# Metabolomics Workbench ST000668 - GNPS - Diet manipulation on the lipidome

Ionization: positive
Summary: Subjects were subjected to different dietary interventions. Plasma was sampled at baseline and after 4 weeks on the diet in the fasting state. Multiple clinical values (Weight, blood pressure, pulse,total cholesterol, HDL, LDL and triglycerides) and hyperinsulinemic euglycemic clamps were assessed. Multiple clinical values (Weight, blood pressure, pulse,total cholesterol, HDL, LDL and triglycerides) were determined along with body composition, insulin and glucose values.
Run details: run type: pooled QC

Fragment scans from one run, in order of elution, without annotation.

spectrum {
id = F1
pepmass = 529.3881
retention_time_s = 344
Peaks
131.084/8
137.095/6
149.094/12
165.090/11
177.090/27
191.143/7
205.122/4
233.153/7
289.217/5
317.282/4
383.370/6
429.372/100
469.363/45
489.394/90
529.383/9
}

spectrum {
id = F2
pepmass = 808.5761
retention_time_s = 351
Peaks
184.072/28
730.535/100
808.574/26
}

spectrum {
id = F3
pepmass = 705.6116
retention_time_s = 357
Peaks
184.073/100
185.076/34
186.077/13
}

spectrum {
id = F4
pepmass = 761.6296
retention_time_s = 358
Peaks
184.073/57
703.573/51
756.552/100
761.618/8
}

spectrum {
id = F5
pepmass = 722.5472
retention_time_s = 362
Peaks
133.101/4
135.117/5
147.115/11
161.132/9
369.350/100
502.497/21
520.505/21
}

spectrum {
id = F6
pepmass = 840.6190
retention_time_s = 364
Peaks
184.073/29
185.076/5
782.566/79
784.573/100
840.619/18
}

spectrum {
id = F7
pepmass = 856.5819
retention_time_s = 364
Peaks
184.072/29
782.566/100
784.571/39
840.614/23
856.581/70
}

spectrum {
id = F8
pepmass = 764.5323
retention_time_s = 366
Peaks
184.072/6
542.489/21
623.501/21
666.481/33
706.536/12
725.554/100
764.529/39
}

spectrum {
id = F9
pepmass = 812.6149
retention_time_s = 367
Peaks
184.072/30
542.487/4
623.500/25
627.531/10
666.479/8
706.536/15
725.554/25
764.532/49
794.599/69
804.549/4
812.611/100
}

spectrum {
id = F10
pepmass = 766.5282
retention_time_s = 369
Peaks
184.073/43
583.466/6
707.460/7
729.589/100
766.535/68
}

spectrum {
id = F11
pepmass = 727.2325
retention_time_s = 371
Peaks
544.502/8
668.494/16
681.471/100
698.498/40
}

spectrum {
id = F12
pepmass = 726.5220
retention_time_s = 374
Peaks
184.073/27
705.587/100
}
